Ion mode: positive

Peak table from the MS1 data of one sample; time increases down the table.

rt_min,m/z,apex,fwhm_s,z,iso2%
11.55,141.959,5.8e5,25,-,-
11.55,201.976,5.6e5,19,-,-
11.55,230.982,4.8e5,47,-,-
11.55,200.991,4.0e5,38,-,-
11.55,203.983,3.1e5,35,-,-
11.55,213.018,2.8e5,63,-,-
11.55,180.990,2.2e5,19,-,-
11.60,225.987,1.2e6,63,-,-
11.60,234.134,6.5e5,16,-,-
11.60,217.107,6.5e5,16,-,-
11.60,226.012,6.1e5,38,-,-
11.60,268.212,5.5e5,22,-,-
11.60,266.938,4.6e5,28,-,-
11.60,449.814,3.9e5,82,-,-
11.60,141.958,3.3e5,50,-,-
11.60,189.980,3.1e5,94,-,-
11.60,200.989,2.9e5,85,-,-
11.60,238.935,2.5e5,41,-,-
11.60,209.661,2.5e5,69,-,-
11.60,156.991,2.3e5,31,-,-
11.60,381.115,2.2e5,16,-,-
11.60,125.593,2.1e5,16,-,-
11.60,125.594,2.1e5,13,-,-
11.60,145.930,2.0e5,31,-,-
11.65,204.967,8.2e5,19,-,-
11.65,316.016,6.7e5,16,-,-
11.65,184.961,5.5e5,41,-,-
11.65,284.911,5.2e5,22,-,-
11.65,187.959,4.5e5,63,-,-
11.65,309.937,3.6e5,50,-,-
11.65,211.004,3.6e5,13,-,-
11.65,139.988,2.7e5,98,-,-
11.65,291.951,1.6e5,16,-,-
11.65,136.584,1.5e5,16,-,-
11.65,271.964,1.5e5,31,-,-
11.71,199.975,4.3e5,47,-,-
11.71,158.003,3.3e5,44,-,-
11.71,308.887,3.1e5,82,-,-
11.71,171.993,2.8e5,66,-,-
11.71,181.988,2.7e5,19,-,-
11.76,228.986,1.1e6,16,-,-
11.76,254.949,1.0e6,19,-,-
11.76,266.244,9.0e5,31,-,-
11.76,316.914,6.1e5,85,-,-
11.76,237.938,4.5e5,31,-,-
11.76,228.007,3.3e5,79,-,-
11.76,325.937,3.2e5,110,-,-
11.76,255.232,2.7e5,76,-,-
11.76,244.973,2.1e5,72,-,-
11.76,332.893,2.0e5,25,-,-
11.81,186.981,7.8e5,25,-,-
11.81,200.991,5.5e5,13,-,-
11.81,264.933,4.5e5,38,-,-
11.81,320.874,3.3e5,104,-,-
11.81,382.869,2.6e5,31,-,-
11.81,421.322,2.6e5,63,-,-
11.81,224.989,2.5e5,28,-,-
11.81,113.964,1.7e5,85,-,-
11.86,113.992,7.3e5,47,-,-
11.86,201.976,6.4e5,19,-,-
11.86,304.175,5.7e5,25,-,-
11.86,295.211,5.7e5,9,-,-
11.86,230.982,4.6e5,28,-,-
11.86,211.004,4.5e5,44,-,-
11.86,186.058,3.4e5,53,-,-
11.86,393.220,3.4e5,104,-,-
11.86,183.988,2.4e5,88,-,-
11.86,203.056,2.1e5,38,-,-
11.91,357.236,1.1e6,13,-,-
11.91,348.722,9.1e5,9,-,-
11.91,340.209,9.0e5,13,-,-
11.91,262.987,6.6e5,53,-,-
11.91,167.013,5.2e5,31,-,-
11.91,344.093,4.3e5,82,-,-
11.91,197.992,3.9e5,28,-,-
11.91,302.896,2.8e5,76,-,-
11.91,253.965,2.7e5,54,-,-
11.91,201.983,2.4e5,101,-,-
11.91,301.148,2.3e5,31,-,-
11.91,202.078,2.2e5,28,-,-
11.97,312.238,6.7e5,16,-,-
11.97,217.003,6.7e5,35,-,-
11.97,203.983,4.5e5,35,-,-
11.97,259.016,3.6e5,38,-,-
11.97,249.970,3.2e5,91,-,-
11.97,381.604,3.1e5,50,-,-
11.97,217.954,1.5e5,28,-,-
12.02,145.343,1.2e6,22,-,-
12.02,295.211,9.6e5,19,1,-
12.02,254.949,8.5e5,22,-,-
12.02,225.987,3.9e5,50,-,-
12.02,234.943,3.2e5,31,-,-
12.07,184.985,1.3e6,25,-,-
12.07,223.988,8.8e5,35,-,-
12.07,203.056,7.3e5,13,-,-
12.07,317.193,6.5e5,25,-,-
12.07,234.947,5.1e5,41,-,-
12.07,201.976,4.7e5,38,-,-
12.07,200.991,3.7e5,35,-,-
12.07,207.985,3.6e5,28,-,-
